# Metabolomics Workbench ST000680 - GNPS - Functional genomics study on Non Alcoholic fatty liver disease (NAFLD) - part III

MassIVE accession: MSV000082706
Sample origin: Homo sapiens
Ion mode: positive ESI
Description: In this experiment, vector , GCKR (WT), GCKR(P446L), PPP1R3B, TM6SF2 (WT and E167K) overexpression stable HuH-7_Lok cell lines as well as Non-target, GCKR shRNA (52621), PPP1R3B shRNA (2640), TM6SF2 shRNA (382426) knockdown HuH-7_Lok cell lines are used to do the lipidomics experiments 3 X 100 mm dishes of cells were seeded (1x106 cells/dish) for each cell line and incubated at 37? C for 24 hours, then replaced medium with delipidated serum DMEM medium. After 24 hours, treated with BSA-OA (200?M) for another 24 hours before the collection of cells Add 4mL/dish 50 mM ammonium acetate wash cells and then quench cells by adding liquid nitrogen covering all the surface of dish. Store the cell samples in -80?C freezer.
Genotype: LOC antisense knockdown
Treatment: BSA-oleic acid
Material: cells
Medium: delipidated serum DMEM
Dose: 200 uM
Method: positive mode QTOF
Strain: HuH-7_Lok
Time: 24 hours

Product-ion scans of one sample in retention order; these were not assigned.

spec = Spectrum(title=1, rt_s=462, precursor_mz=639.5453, m_z=[604.5299, 340.2900, 339.2833, 622.5406, 341.2985, 338.2770, 342.2986, 603.5239, 337.2755, 602.5185, 367.3135, 366.3077, 621.5955, 312.2690], int=[1000, 325, 248, 242, 227, 149, 116, 84, 67, 66, 32, 29, 29, 28])

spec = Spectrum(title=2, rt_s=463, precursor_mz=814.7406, m_z=[184.0732, 185.0762, 796.6803, 812.0891, 125.0000], int=[1000, 329, 155, 72, 54])

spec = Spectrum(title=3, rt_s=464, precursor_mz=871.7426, m_z=[813.6870, 871.7357, 184.0732], int=[1000, 186, 158])

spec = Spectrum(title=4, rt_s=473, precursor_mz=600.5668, m_z=[565.5165, 383.3161, 337.3136, 583.5217, 583.4898, 327.2541, 565.4966, 565.5355, 326.2848, 314.2716, 439.3810, 439.3638, 313.2704, 301.2732], int=[1000, 934, 894, 848, 801, 533, 527, 485, 368, 361, 356, 332, 321, 236])

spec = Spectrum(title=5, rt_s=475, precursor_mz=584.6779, m_z=[549.4877, 313.2769, 339.2910, 311.2571, 285.2447, 567.5009, 566.5817, 265.2496, 393.3739, 566.5530, 247.2367, 507.3363, 283.2598, 437.4063], int=[1000, 416, 295, 250, 247, 241, 91, 63, 62, 48, 44, 39, 38, 29])

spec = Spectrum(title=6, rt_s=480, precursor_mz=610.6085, m_z=[575.5062, 339.2906, 311.2603, 341.3058, 593.5209, 313.2763, 603.5426, 337.2686, 309.2480, 610.6005, 577.5317, 237.2172, 577.4993, 574.5915], int=[1000, 420, 239, 127, 124, 113, 57, 45, 40, 39, 39, 38, 34, 30])

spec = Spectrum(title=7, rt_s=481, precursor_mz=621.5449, m_z=[603.5846, 339.2916, 621.5532, 236.2386, 237.2416, 585.5845, 265.2548, 254.2490, 255.2517, 573.5820, 224.2380, 529.5034, 602.5891], int=[1000, 721, 693, 274, 185, 113, 63, 44, 30, 29, 27, 26, 24])

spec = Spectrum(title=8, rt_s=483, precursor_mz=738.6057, m_z=[738.6132, 721.5860, 703.5638, 365.3040, 118.0848, 439.3577, 369.3585, 439.3264, 467.3706, 415.3294, 465.3638, 339.2789, 255.2027, 413.3159], int=[1000, 333, 235, 62, 53, 28, 28, 28, 27, 27, 27, 22, 21, 21])

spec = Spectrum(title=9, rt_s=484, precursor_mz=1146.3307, m_z=[1146.3308, 1111.2916, 355.0686, 429.0893, 371.1005, 445.1201, 341.0208, 503.1108, 281.0513, 519.1345, 1095.2697, 836.1724, 577.1276, 267.0064], int=[1000, 133, 127, 115, 115, 82, 39, 39, 32, 29, 13, 12, 11, 11])

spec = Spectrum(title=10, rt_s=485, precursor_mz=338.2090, m_z=[256.2682, 59.0661, 59.0580, 338.2095, 321.3139, 296.1936, 280.2036, 121.1051, 265.2455, 254.2488, 246.1871, 237.1345, 83.0901], int=[1000, 672, 531, 460, 299, 287, 279, 275, 271, 133, 131, 128, 76])

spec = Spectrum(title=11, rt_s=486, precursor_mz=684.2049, m_z=[684.2050, 429.0896, 341.0184, 355.0705, 221.0845, 281.0536, 267.0013, 207.0347, 400.9839, 147.0636, 489.0573, 475.0040, 682.0521, 667.4703], int=[1000, 222, 142, 91, 41, 27, 27, 17, 17, 14, 12, 11, 9, 9])

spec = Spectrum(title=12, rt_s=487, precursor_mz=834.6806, m_z=[834.6812, 776.6581, 184.0726, 775.5315, 385.2682, 651.5187, 651.5399, 386.2779, 775.5630, 775.6717, 774.2123, 386.2944, 649.5178, 649.6016], int=[1000, 174, 80, 61, 24, 22, 20, 15, 15, 13, 8, 8, 8, 8])

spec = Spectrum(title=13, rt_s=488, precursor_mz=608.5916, m_z=[590.5826, 278.2852, 496.2688, 552.3293, 573.5076, 339.2953, 296.2900, 264.2584, 268.2704, 340.3575, 285.2424, 311.2647, 572.5803, 354.3737], int=[1000, 297, 75, 69, 58, 56, 49, 44, 42, 40, 34, 33, 26, 20])

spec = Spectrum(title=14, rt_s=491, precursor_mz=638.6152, m_z=[603.5349, 339.2898, 621.5464, 313.2744, 341.3048, 365.3061, 265.2530, 337.2741], int=[1000, 673, 92, 66, 56, 30, 27, 22])

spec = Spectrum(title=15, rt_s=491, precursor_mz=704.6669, m_z=[704.6635, 184.0723, 603.5386, 628.6005, 687.5916, 687.5677, 59.0667, 59.0609, 563.5744, 339.2868, 339.3056, 185.0729, 125.0022, 687.5095], int=[1000, 105, 88, 85, 75, 47, 46, 44, 19, 18, 11, 10, 7, 5])

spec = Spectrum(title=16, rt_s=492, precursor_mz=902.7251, m_z=[844.6815, 603.5345, 815.7040, 184.0726], int=[1000, 191, 118, 98])

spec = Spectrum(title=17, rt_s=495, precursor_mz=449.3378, m_z=[449.3427, 59.0631, 428.3420, 368.3285], int=[1000, 598, 46, 32])

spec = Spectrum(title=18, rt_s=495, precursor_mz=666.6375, m_z=[631.5600, 649.5712, 340.2937, 341.2996, 366.3095, 339.2897, 648.6261, 630.5513, 365.3021, 367.3119, 342.3094, 314.2776, 364.2946, 629.5538], int=[1000, 160, 84, 71, 56, 51, 49, 49, 44, 43, 36, 30, 26, 26])

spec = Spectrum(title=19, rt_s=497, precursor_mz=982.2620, m_z=[982.2614, 371.1043, 355.0724, 445.1222, 429.0860, 281.0516, 341.0204, 519.1382, 503.1133, 266.9989, 223.0616, 297.0800, 147.0659, 895.6920], int=[1000, 158, 150, 94, 63, 49, 43, 22, 15, 11, 11, 9, 9, 6])

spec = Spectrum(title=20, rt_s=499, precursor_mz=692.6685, m_z=[657.5751, 675.5845, 340.2935, 392.3240, 339.2902, 341.2957, 393.3268, 391.3218, 318.2877, 317.2851, 300.2754, 319.2890, 414.2715, 656.5707], int=[1000, 950, 511, 364, 342, 301, 268, 159, 87, 58, 55, 49, 43, 38])

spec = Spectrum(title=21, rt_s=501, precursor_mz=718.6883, m_z=[577.5143, 701.6080, 603.5385, 683.6019, 184.0741, 701.5731, 59.0620, 339.2912, 341.3030, 423.3668, 683.5814, 642.6442, 340.2845, 417.3385], int=[1000, 464, 344, 344, 233, 215, 212, 146, 120, 114, 113, 109, 89, 88])

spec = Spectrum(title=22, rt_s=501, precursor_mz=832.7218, m_z=[832.7130, 184.0727, 185.0758, 186.0799, 652.6434, 649.5159, 797.6681, 670.6567, 773.5174, 814.7105, 651.6442, 691.6467, 547.4623, 774.6213], int=[1000, 144, 28, 21, 21, 20, 19, 19, 12, 12, 11, 11, 10, 7])

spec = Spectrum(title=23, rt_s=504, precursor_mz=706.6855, m_z=[59.0625, 184.0741, 630.6302, 630.6024, 341.3056, 60.0826, 648.6236], int=[1000, 220, 107, 94, 82, 45, 44])

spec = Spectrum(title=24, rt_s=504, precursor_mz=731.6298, m_z=[731.6254, 630.6246, 184.0721, 59.0622, 612.6110, 590.5878, 671.5518, 264.2614, 383.2947, 612.6340, 590.6111, 331.2295, 185.0762, 329.2283], int=[1000, 233, 102, 92, 34, 22, 22, 14, 11, 10, 10, 10, 9, 8])

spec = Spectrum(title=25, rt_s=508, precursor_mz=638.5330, m_z=[603.5343, 339.2898, 621.5481, 620.6155], int=[1000, 648, 73, 26])

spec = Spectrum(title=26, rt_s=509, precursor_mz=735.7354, m_z=[735.7368, 88.1128, 630.6209, 184.0722, 648.6293, 264.2681, 612.6147, 185.0786, 733.3865, 631.5678], int=[1000, 227, 171, 80, 64, 32, 13, 12, 9, 5])

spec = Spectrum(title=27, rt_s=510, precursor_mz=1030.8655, m_z=[577.5193, 391.2853, 640.5903, 605.5512, 603.5386, 339.2885, 1013.7917, 313.2761, 149.0228, 625.5260, 1012.7888, 408.3029, 1013.7417, 428.2517], int=[1000, 723, 612, 584, 342, 289, 169, 81, 73, 70, 47, 44, 38, 36])

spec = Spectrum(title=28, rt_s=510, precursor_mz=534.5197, m_z=[534.5208, 516.5136, 264.2694, 250.2537, 282.2746, 294.2838, 252.2682, 516.5544, 517.3475, 504.5288], int=[1000, 189, 176, 28, 28, 26, 22, 11, 7, 6])

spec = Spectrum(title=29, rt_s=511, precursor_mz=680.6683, m_z=[663.4564, 607.3939, 680.6592, 551.3307, 495.2672, 409.3328, 381.3013, 575.5056, 645.5726, 439.2042, 59.0627, 342.3084, 663.5833, 378.3083], int=[1000, 327, 295, 231, 196, 192, 177, 159, 99, 43, 42, 42, 38, 30])

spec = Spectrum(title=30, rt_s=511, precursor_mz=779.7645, m_z=[744.6336, 779.7716, 697.6165, 132.1405, 719.4716, 762.6760, 744.5954, 762.5941, 548.4983, 697.5804, 726.6111, 721.5939, 222.0483, 596.4863], int=[1000, 987, 821, 783, 498, 440, 410, 391, 311, 280, 191, 190, 184, 173])

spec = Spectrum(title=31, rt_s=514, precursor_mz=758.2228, m_z=[758.2250, 281.0514, 503.1075, 429.0862, 341.0190, 355.0706, 415.0403, 221.0829, 184.0725, 147.0658, 326.9680, 207.0314, 741.1989, 295.1054], int=[1000, 146, 128, 95, 67, 51, 47, 31, 25, 17, 15, 13, 10, 9])

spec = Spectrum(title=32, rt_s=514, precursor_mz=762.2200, m_z=[762.2249, 184.0724, 283.0500, 702.4969, 507.1042, 357.0742, 281.0508, 505.1150, 185.0771, 223.0813, 313.2673, 506.1188, 284.0468, 431.0821], int=[1000, 93, 52, 44, 43, 40, 38, 30, 27, 20, 20, 20, 19, 19])

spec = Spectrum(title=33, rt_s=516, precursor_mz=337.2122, m_z=[59.0624, 337.2172, 279.0764, 279.1046], int=[1000, 702, 26, 26])

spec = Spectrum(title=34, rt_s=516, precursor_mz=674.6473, m_z=[674.6379, 656.6360, 290.2844, 262.2528, 638.6258, 264.2689, 308.2929, 626.6304, 280.2615, 292.2976], int=[1000, 605, 104, 72, 55, 17, 15, 13, 13, 12])

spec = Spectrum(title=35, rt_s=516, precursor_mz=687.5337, m_z=[687.5376, 392.2906, 391.2886, 280.1601, 149.0215, 279.1606, 167.0353, 407.3700, 669.5722, 255.2037, 357.0615, 524.4711, 327.3122, 408.3086], int=[1000, 89, 66, 34, 31, 27, 22, 19, 12, 11, 11, 11, 10, 9])

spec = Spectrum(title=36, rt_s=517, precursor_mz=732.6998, m_z=[184.0727, 732.7003, 697.6088, 697.5832, 591.5379, 715.6095, 59.0628, 714.6484, 715.6288, 730.2180, 697.6378, 672.5739, 672.6317, 369.3591], int=[1000, 995, 86, 85, 83, 81, 65, 55, 54, 53, 44, 43, 41, 38])

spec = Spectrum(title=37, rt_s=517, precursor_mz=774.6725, m_z=[774.6743, 184.0726, 714.5428, 673.6410, 376.2653, 448.3667, 633.5930, 327.2874], int=[1000, 152, 28, 12, 10, 9, 8, 6])

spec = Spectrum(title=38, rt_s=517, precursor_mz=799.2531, m_z=[799.2482, 392.2936, 59.0626, 695.6257, 391.2957, 497.4378, 149.0261, 573.5106, 545.4495, 184.0759], int=[1000, 137, 108, 107, 104, 74, 44, 34, 33, 13])

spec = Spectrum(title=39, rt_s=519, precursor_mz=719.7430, m_z=[684.6019, 702.6074, 420.3564, 339.2900, 719.7392, 419.3530, 340.2912, 578.5208, 88.1124, 346.3198, 448.3800, 632.6187, 312.2576, 604.5226], int=[1000, 998, 554, 406, 386, 308, 307, 119, 96, 84, 70, 66, 58, 56])

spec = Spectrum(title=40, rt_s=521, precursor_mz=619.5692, m_z=[264.2682, 265.2709, 601.6138, 250.2537, 251.2562, 282.2798, 252.2688, 283.2825, 253.2725, 589.6196, 238.2512, 268.2593, 355.3863, 239.2540], int=[1000, 723, 629, 445, 327, 118, 116, 99, 99, 90, 74, 62, 47, 42])

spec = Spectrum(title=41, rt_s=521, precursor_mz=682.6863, m_z=[665.4632, 682.6791, 647.5881, 609.3981, 553.3407, 619.6292, 665.6041, 552.3303, 665.5780, 59.0632, 382.3398, 496.2651, 497.2667, 340.2910], int=[1000, 909, 527, 250, 132, 108, 101, 99, 97, 63, 61, 57, 56, 50])

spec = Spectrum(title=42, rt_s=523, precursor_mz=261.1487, m_z=[98.9756, 140.0023, 141.0108, 159.0347, 201.0315, 243.1344, 160.0105, 160.0373, 99.9845, 201.0715, 99.9775], int=[1000, 440, 315, 268, 226, 166, 134, 134, 106, 75, 53])

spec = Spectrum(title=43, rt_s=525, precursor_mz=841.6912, m_z=[841.7000, 823.7255, 661.6688, 292.2985, 643.6588, 293.3040, 679.6841, 660.6654], int=[1000, 446, 190, 64, 49, 38, 29, 26])

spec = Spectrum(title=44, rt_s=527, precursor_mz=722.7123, m_z=[705.5014, 722.7156, 59.0623, 663.4487, 687.6157, 453.2233, 579.3690, 705.6337, 720.2052, 291.2228, 327.0810, 664.6675], int=[1000, 573, 96, 65, 56, 37, 37, 35, 27, 24, 22, 20])

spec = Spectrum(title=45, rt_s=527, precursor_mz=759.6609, m_z=[759.6516, 184.0745, 618.6320, 185.0772, 59.0619, 605.5623, 757.1219, 281.0507, 618.5692, 282.0493, 409.3218, 699.6423, 674.5740, 617.6095], int=[1000, 310, 133, 77, 77, 39, 29, 29, 27, 25, 17, 17, 17, 16])

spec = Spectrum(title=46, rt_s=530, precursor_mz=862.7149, m_z=[862.7247, 827.7087, 573.4857, 575.5019, 547.4756, 545.4601, 845.7308, 601.5187, 809.7041, 574.4878, 576.5085, 590.4854, 603.5348, 577.5116], int=[1000, 293, 146, 113, 92, 58, 41, 35, 32, 14, 12, 11, 11, 10])

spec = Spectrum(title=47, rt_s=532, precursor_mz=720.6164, m_z=[685.6108, 703.6126, 421.3334, 423.3570, 703.6402, 702.6634, 605.5532, 579.5209, 685.6542, 634.6440, 342.3054, 344.3022, 71.0598, 451.3847], int=[1000, 643, 193, 186, 172, 171, 169, 159, 145, 130, 129, 124, 121, 118])

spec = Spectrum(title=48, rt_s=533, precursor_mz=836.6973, m_z=[547.4733, 801.6982, 549.4877, 575.5006, 537.4478, 519.4422, 819.7073, 591.4993, 565.4778, 521.4567, 573.4888, 577.5163, 563.4675, 564.4758], int=[1000, 902, 665, 526, 265, 249, 240, 187, 173, 146, 136, 108, 89, 88])

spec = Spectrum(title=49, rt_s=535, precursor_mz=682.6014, m_z=[682.6086, 665.4662, 577.5219, 383.3187, 409.3296, 609.3953, 553.3343, 647.6024, 385.3499, 664.6644, 497.2708, 411.3427, 673.6413, 381.2989], int=[1000, 818, 323, 292, 260, 202, 142, 116, 87, 80, 77, 76, 74, 67])

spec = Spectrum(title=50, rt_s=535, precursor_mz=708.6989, m_z=[409.3320, 603.5368, 59.0626, 632.6348, 691.5889, 265.2518, 437.3640], int=[1000, 604, 140, 61, 34, 34, 26])

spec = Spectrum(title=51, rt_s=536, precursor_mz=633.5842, m_z=[264.2693, 265.2728, 615.6288, 282.2796, 283.2840, 603.6357, 252.2690, 253.2711, 631.6094, 369.3947], int=[1000, 822, 449, 165, 144, 115, 95, 60, 43, 29])

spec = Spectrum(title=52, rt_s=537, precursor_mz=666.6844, m_z=[666.6789, 631.5674, 648.6551, 367.3248, 339.2911, 610.3999, 498.2757, 497.2761, 649.5977, 59.0622, 649.5721, 365.3120, 341.2902, 554.3423], int=[1000, 903, 288, 250, 233, 87, 82, 77, 76, 66, 65, 47, 41, 34])

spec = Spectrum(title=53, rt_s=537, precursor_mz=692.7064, m_z=[692.7046, 414.2686, 413.2678, 657.5784, 301.1424, 59.0626, 302.1475, 369.3375, 341.3060, 675.5977, 577.5186, 674.6770, 423.3808, 657.6192], int=[1000, 362, 267, 130, 115, 75, 68, 59, 51, 48, 46, 36, 27, 26])

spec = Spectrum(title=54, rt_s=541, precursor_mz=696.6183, m_z=[696.6245, 661.6080, 423.3576, 577.5206, 397.3339, 678.6738, 679.6089, 424.3860, 581.5469, 340.2943, 660.6704, 425.3982, 425.3684, 245.1903], int=[1000, 397, 185, 114, 112, 75, 46, 36, 27, 26, 25, 23, 22, 21])

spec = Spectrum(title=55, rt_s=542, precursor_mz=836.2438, m_z=[603.5277, 575.5047, 836.2423, 577.5211, 801.7006, 549.4879, 519.4423, 547.4709, 819.7065, 339.2885, 545.4590, 537.4567, 521.4611, 591.5007], int=[1000, 779, 683, 574, 488, 329, 223, 186, 152, 140, 104, 99, 69, 69])

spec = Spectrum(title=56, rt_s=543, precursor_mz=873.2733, m_z=[873.2714, 184.0726, 59.0624, 786.6163, 786.5817, 855.7473, 575.5084, 591.5010, 185.0786, 837.6996, 870.9235, 574.4384, 617.5150, 855.7818], int=[1000, 84, 48, 21, 20, 20, 18, 15, 15, 13, 12, 11, 10, 10])

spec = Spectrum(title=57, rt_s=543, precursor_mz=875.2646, m_z=[875.2717, 184.0732, 59.0619, 575.5035, 840.7257, 839.6985, 603.5024, 185.0754, 601.5214, 604.5563, 576.5171, 604.5261, 603.5548, 857.7344], int=[1000, 407, 67, 66, 52, 39, 32, 27, 26, 26, 24, 23, 21, 19])

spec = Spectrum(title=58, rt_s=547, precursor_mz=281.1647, m_z=[151.0280, 150.0257, 149.0227, 281.1622, 207.0892, 206.0868, 205.0847, 122.0306, 121.0283, 123.0339], int=[1000, 852, 605, 258, 197, 67, 54, 48, 46, 34])

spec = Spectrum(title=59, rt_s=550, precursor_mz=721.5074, m_z=[721.5090, 686.6156, 59.0631, 452.4225, 704.6334, 421.3738, 422.3734, 424.3869, 451.4225, 576.5114, 370.3412, 184.0703, 580.5378, 312.2679], int=[1000, 211, 32, 23, 22, 17, 14, 13, 12, 12, 9, 8, 8, 8])

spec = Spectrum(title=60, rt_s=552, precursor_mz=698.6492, m_z=[698.6420, 663.6189, 425.3829, 681.6241, 314.2748, 424.3870, 407.3656, 313.2755, 315.2772, 481.4267, 423.3787, 467.4106, 149.1324, 453.3852], int=[1000, 531, 188, 141, 120, 119, 68, 65, 63, 62, 54, 30, 24, 24])

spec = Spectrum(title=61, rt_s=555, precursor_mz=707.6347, m_z=[707.6379, 689.6907, 429.2432, 368.3441, 184.0756, 425.3757, 407.3595, 317.1187, 384.3383, 367.3390, 671.6760, 680.6238, 175.1484, 689.6306], int=[1000, 619, 184, 104, 91, 85, 82, 80, 74, 73, 66, 64, 54, 53])

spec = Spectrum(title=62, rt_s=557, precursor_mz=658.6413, m_z=[640.6304, 658.6456, 360.3529], int=[1000, 393, 140])

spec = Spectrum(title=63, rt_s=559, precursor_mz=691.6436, m_z=[413.2671, 301.1400, 409.3842], int=[1000, 354, 48])

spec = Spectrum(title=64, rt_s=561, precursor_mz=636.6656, m_z=[636.6647, 618.6550, 268.2990, 368.3926, 601.5168, 286.3122, 619.4877, 337.2583, 382.3570, 337.2787, 339.2845], int=[1000, 213, 168, 64, 40, 38, 10, 7, 7, 6, 5])

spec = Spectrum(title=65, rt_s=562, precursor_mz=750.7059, m_z=[715.6511, 451.3786, 479.4111, 507.4420, 88.1130, 547.4736, 603.5342, 533.4580, 575.5020, 493.4240, 465.3948, 519.4413, 733.6577, 561.4893], int=[1000, 840, 766, 340, 327, 257, 255, 217, 201, 185, 180, 165, 146, 131])

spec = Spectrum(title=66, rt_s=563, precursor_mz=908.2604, m_z=[908.2637, 429.0875, 431.0888, 355.0728, 577.5157, 357.0659, 430.0864, 601.5219, 356.0706, 857.7531, 891.2384, 617.5177, 341.0164, 343.0178], int=[1000, 65, 57, 51, 46, 37, 32, 30, 26, 23, 21, 20, 20, 18])

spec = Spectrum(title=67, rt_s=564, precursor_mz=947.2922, m_z=[947.2822, 59.0633, 601.5216, 887.6207, 603.5318], int=[1000, 24, 6, 5, 5])

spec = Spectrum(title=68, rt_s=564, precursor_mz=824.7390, m_z=[824.7344, 806.7439, 551.4749, 551.5044, 552.5029, 264.2700, 502.4953, 550.4990, 807.6785, 764.5685, 537.4651, 577.5129, 549.5052, 525.4424], int=[1000, 334, 114, 90, 83, 68, 68, 45, 39, 27, 26, 23, 22, 20])

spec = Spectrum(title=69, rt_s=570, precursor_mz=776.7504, m_z=[776.7468, 522.5248, 758.7370, 494.4905, 540.5343, 505.4226, 512.5040, 507.4396, 533.4573, 477.3919, 284.2928, 504.5166, 547.4770, 520.5054], int=[1000, 340, 199, 142, 120, 49, 47, 41, 34, 30, 28, 28, 28, 25])

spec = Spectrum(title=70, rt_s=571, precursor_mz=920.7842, m_z=[603.5339, 885.7867, 903.7986, 602.5211, 604.5377, 605.5409, 621.5426, 631.5652, 620.5319, 575.4993, 867.7727, 601.5208, 339.2879, 884.7783], int=[1000, 661, 224, 121, 117, 111, 101, 54, 49, 46, 43, 39, 27, 23])

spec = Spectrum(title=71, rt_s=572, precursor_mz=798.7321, m_z=[798.7321, 391.2848, 149.0220, 763.6616, 781.6861, 261.1532, 657.5894, 523.4714, 408.3065, 184.0710, 739.4490, 279.1598, 167.0341, 544.5178], int=[1000, 171, 21, 13, 11, 10, 10, 9, 9, 9, 8, 8, 7, 7])

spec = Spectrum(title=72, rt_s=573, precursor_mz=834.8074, m_z=[817.7447, 549.4899, 535.4900, 534.4886, 88.1130, 575.5047, 547.4747, 521.4525, 603.5397, 577.5175, 563.5295, 563.4669, 535.4366, 561.4564], int=[1000, 867, 592, 322, 273, 260, 146, 125, 74, 55, 51, 40, 36, 33])

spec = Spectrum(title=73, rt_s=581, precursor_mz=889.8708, m_z=[889.8615, 604.5342, 603.5332, 590.4883, 630.5571, 578.5206, 576.5046, 589.4885, 550.4869, 577.5237, 872.7264, 606.5435, 575.5008, 872.7551], int=[1000, 855, 365, 308, 220, 188, 184, 180, 165, 148, 133, 128, 125, 121])

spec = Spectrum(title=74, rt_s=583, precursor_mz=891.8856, m_z=[546.4586, 592.5003, 604.5383, 622.4874, 891.8785, 545.4554, 591.4934, 603.5306, 620.4739, 621.4826, 874.7454, 578.5208, 874.7004, 88.1122], int=[1000, 865, 859, 835, 708, 633, 467, 397, 369, 365, 320, 276, 239, 182])

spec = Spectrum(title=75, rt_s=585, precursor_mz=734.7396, m_z=[734.7386, 716.7306, 184.0721, 369.3470, 368.3855, 698.7083, 366.3758, 717.6207, 86.0982, 717.6972, 350.3857, 699.6966, 215.1797, 717.6583], int=[1000, 568, 313, 171, 72, 44, 21, 19, 16, 15, 14, 13, 12, 12])

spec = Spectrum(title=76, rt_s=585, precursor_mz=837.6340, m_z=[837.6386, 550.4923, 88.1132, 578.5227, 549.4868, 577.5278, 820.6942, 821.6647, 89.1175, 577.5014, 755.6621, 652.5378, 771.6540, 575.5082], int=[1000, 104, 64, 59, 56, 22, 14, 11, 10, 10, 9, 8, 7, 7])

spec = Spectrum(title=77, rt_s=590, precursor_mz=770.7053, m_z=[770.6979, 629.5505, 497.4484, 496.4409, 498.4556, 524.4656, 495.4431, 525.4661, 523.4702, 552.4929, 553.5032, 499.4538, 521.4536, 470.4187], int=[1000, 151, 129, 95, 85, 83, 81, 70, 66, 63, 51, 50, 49, 47])

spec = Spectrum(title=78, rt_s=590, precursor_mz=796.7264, m_z=[796.7214, 524.4684, 523.4626, 496.4371, 495.4341, 525.4719, 578.5158, 522.4623, 551.4899, 579.5182, 577.5115, 497.4397, 550.4803, 552.4957], int=[1000, 126, 113, 92, 77, 69, 67, 56, 47, 46, 45, 44, 43, 38])

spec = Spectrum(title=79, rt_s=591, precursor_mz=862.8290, m_z=[577.5214, 88.1135, 549.4905, 845.7398, 575.5057, 603.5383, 563.5240, 563.4780, 562.5217, 589.4903, 313.2744, 339.2918, 571.4763], int=[1000, 323, 286, 177, 167, 132, 76, 59, 43, 41, 37, 34, 27])

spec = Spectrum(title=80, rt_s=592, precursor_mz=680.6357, m_z=[663.4542, 607.3914, 495.2645, 551.3290, 680.6347, 409.3817, 439.2008], int=[1000, 300, 204, 187, 177, 62, 47])

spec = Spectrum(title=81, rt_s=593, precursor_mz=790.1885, m_z=[521.4584, 649.5186, 547.4772, 605.5505, 184.0722, 495.4339, 493.4361, 547.4944, 773.6525, 519.4561, 549.5024, 649.5496, 490.4983, 747.5057], int=[1000, 487, 481, 427, 409, 225, 225, 220, 201, 198, 169, 166, 128, 119])

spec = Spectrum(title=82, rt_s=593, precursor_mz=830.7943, m_z=[561.4892, 575.5051, 559.4739, 531.4424, 521.4576, 812.7889, 545.4576, 507.4404, 813.6974, 533.4573, 573.4883, 587.5030, 589.5213, 535.4731], int=[1000, 976, 622, 448, 319, 309, 278, 230, 210, 208, 185, 126, 126, 120])

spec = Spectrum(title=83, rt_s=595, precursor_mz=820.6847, m_z=[549.4799, 548.4766, 577.5115, 521.4503, 520.4451, 576.5077, 522.4609, 523.4636, 547.4724, 575.4997, 803.7043, 605.5419, 603.5284, 519.4408], int=[1000, 909, 639, 626, 539, 499, 411, 391, 353, 331, 213, 208, 200, 185])

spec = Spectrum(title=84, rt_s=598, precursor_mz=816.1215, m_z=[516.5117, 547.4772, 545.4579, 575.4977, 549.4926, 798.7683, 544.5315, 250.2551, 573.4930, 545.4721, 543.4485, 311.2571, 549.4611, 233.1846], int=[1000, 912, 315, 167, 159, 118, 113, 108, 100, 81, 81, 80, 65, 64])

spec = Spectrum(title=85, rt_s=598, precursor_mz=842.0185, m_z=[573.4872, 543.4385, 519.4377, 575.4996, 825.6932, 547.4677, 339.2887, 825.7292, 571.4773, 569.4573, 545.4763], int=[1000, 110, 74, 58, 43, 40, 35, 34, 33, 25, 20])

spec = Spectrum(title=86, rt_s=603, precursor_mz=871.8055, m_z=[548.4765, 600.5076, 576.5071, 854.7323, 574.4919, 572.4768, 547.4734, 602.5231, 575.5038, 599.5049, 573.4888, 571.4722, 601.5203, 628.5383], int=[1000, 926, 839, 825, 767, 686, 665, 619, 471, 447, 413, 368, 285, 202])

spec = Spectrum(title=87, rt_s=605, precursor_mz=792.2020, m_z=[523.4722, 521.4541, 521.4768, 549.4901, 547.4631, 519.4471, 493.4070, 551.4976, 549.4716, 651.5337, 495.4265, 495.4611, 519.4211, 493.4299], int=[1000, 640, 351, 343, 324, 298, 171, 162, 162, 157, 103, 103, 70, 51])

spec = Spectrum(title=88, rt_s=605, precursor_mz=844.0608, m_z=[575.5041, 573.4881, 545.4571, 577.5194, 547.4717, 827.7146, 521.4570, 571.4751, 603.5370, 549.4856, 601.5244, 339.2881, 599.5024, 523.4699], int=[1000, 387, 283, 218, 146, 106, 99, 95, 50, 45, 40, 34, 32, 31])

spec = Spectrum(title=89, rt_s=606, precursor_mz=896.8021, m_z=[575.5034, 879.7451, 597.4879, 625.5200, 573.4874, 599.5032, 601.5190, 549.4877, 547.4716, 339.2903, 311.2579, 627.5341, 603.5346, 287.2373], int=[1000, 715, 582, 579, 465, 456, 366, 154, 127, 119, 105, 104, 102, 93])

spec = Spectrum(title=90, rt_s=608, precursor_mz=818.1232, m_z=[549.4906, 547.4735, 575.5055, 519.4412, 545.4473, 573.4883, 603.5460, 551.5171, 545.4711, 601.5327, 577.5030, 521.4630, 495.4303, 801.6627], int=[1000, 410, 349, 177, 176, 138, 94, 77, 77, 54, 53, 50, 49, 47])

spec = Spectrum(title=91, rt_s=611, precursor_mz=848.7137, m_z=[577.5104, 576.5075, 549.4802, 548.4766, 575.5012, 550.4921, 551.4954, 605.5430, 604.5398, 547.4741, 603.5299, 831.7382, 602.5249, 574.4929], int=[1000, 961, 861, 809, 522, 504, 498, 468, 366, 346, 324, 251, 178, 176])
